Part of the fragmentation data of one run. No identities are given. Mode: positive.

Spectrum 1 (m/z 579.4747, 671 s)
Peak m/z	height
225.0957	13.7
377.2635	33.6
381.2054	14.3
382.3139	14.6
411.2234	49.1
412.2690	17.0
465.1825	46.0
466.2541	16.1
469.1145	17.9
535.1127	18.3
541.3719	32.6
542.3080	63.2
543.3354	33.3
550.3411	56.3
560.2871	32.4
561.2877	100.0
562.1143	28.1
563.3510	19.7

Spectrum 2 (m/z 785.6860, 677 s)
Peak m/z	height
228.8652	14.6
229.0981	57.1
336.9224	20.2
337.2016	29.6
355.1028	12.1
370.3603	12.9
371.1831	29.2
397.1427	12.3
523.4672	15.9
565.2292	72.6
566.1828	15.1
583.2056	20.5
584.3492	11.4
749.3298	15.8
766.7117	17.4
767.2606	100.0
767.5450	27.4
768.3252	55.1

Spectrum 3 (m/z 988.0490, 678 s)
Peak m/z	height
371.1606	29.6
459.1480	38.1
460.1273	11.0
557.3179	10.9
573.2316	87.6
574.1964	24.4
645.2758	20.0
759.4092	54.0
760.4181	19.0
785.4217	32.5
813.3783	11.7
825.5151	10.8
873.4248	100.0
874.3698	30.0
883.5757	12.0
927.5159	48.0
928.4686	19.3
969.5195	22.4

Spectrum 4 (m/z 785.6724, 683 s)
Peak m/z	height
229.1345	73.9
337.2314	27.2
353.1647	30.9
371.2369	23.2
395.2473	40.1
413.2272	36.3
521.2363	28.1
523.3120	21.8
565.2736	100.0
581.3049	39.7
582.2975	32.6
597.2606	22.5
599.3101	48.4
747.4707	31.5
765.4091	23.4
767.1458	32.7
767.4022	45.4
768.2811	62.6

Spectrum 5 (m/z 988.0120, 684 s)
Peak m/z	height
371.1544	21.5
459.1402	27.8
573.2473	71.8
574.3043	18.4
581.3441	15.3
597.3746	15.0
645.2889	19.1
759.4104	40.2
760.3580	16.7
785.4053	29.7
786.3958	12.9
813.4081	13.8
873.4423	100.0
874.4129	42.5
927.5129	52.6
928.4736	24.1
967.6415	24.7
969.5469	24.5

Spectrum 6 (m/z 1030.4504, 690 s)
Peak m/z	height
413.1512	33.7
501.1332	57.2
502.1064	10.9
599.3037	9.3
615.2549	100.0
616.2455	28.3
617.2618	14.7
687.3713	16.9
801.3910	53.9
802.4091	16.4
827.3906	27.7
855.4080	14.4
915.4407	95.0
916.4084	41.3
969.4908	53.6
970.5269	26.6
971.5214	13.3
1011.5228	15.6

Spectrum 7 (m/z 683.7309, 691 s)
Peak m/z	height
251.1482	9.4
339.0653	14.9
395.2715	10.3
419.2610	30.4
420.2187	16.5
453.2473	34.7
454.2713	31.9
455.2507	30.7
479.2429	42.4
480.2676	27.5
508.2779	12.2
567.2488	73.1
568.2283	100.0
569.2917	12.8
621.3481	37.5
622.3115	77.8
623.3589	55.7
624.2958	13.2

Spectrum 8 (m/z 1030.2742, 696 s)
Peak m/z	height
413.2028	42.7
501.1591	45.9
599.2729	15.6
615.2783	74.7
616.2412	23.0
617.2853	62.5
801.4270	44.4
802.4869	22.2
803.4019	38.5
827.4338	48.1
828.4694	17.3
855.4299	15.4
915.4774	100.0
916.4291	44.9
969.5750	55.8
970.5615	32.7
971.5320	39.7
1011.4896	17.3

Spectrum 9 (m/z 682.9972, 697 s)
Peak m/z	height
337.1496	15.8
339.1036	16.7
395.2308	12.4
419.2376	44.0
453.2651	30.3
455.2579	42.1
479.2314	41.2
505.3316	36.6
507.2999	15.5
523.2274	25.6
567.2529	100.0
568.2672	41.9
577.3633	8.9
621.3050	79.6
622.2827	21.8
623.3388	52.8
624.3004	11.9
665.2246	13.7

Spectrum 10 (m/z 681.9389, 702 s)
Peak m/z	height
251.0961	16.2
339.1188	19.3
395.2425	18.9
419.2386	63.8
453.2526	32.6
455.2492	57.9
479.2122	48.8
480.2000	13.2
503.1662	16.9
507.3002	16.0
567.2102	100.0
568.2188	37.0
621.3056	56.3
622.3203	23.4
623.3381	86.8
662.4027	19.3
663.3619	37.4
665.4189	15.3

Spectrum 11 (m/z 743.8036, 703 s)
Peak m/z	height
229.1040	99.7
329.1429	29.4
337.1203	44.9
353.2109	16.7
355.0452	17.7
371.1734	23.4
497.1284	22.7
523.3179	59.1
539.1865	21.1
565.3116	100.0
566.3182	38.1
601.4578	34.1
707.2957	16.4
723.4161	40.5
724.3182	22.4
725.0865	65.0
725.3826	92.9
726.4033	66.4

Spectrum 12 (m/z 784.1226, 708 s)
Peak m/z	height
297.0898	9.5
395.2626	54.7
396.2716	11.0
411.2076	29.2
412.2096	6.2
437.2468	7.9
483.2173	18.2
563.3535	7.2
581.3145	70.7
582.2688	20.7
597.3140	49.0
598.3041	15.9
599.3305	14.1
669.3381	100.0
670.3421	42.8
671.3949	9.6
721.4448	7.9
765.4527	20.1

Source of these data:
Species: Fungi
Mass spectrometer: amaZon X
Study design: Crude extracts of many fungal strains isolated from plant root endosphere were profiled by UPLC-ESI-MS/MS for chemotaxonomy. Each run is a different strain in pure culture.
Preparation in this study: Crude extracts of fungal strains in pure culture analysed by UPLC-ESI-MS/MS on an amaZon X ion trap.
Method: UPLC-ESI-MS/MS, amaZon X
Setting: root endosphere isolate
Material: crude extract of pure fungal culture
Project: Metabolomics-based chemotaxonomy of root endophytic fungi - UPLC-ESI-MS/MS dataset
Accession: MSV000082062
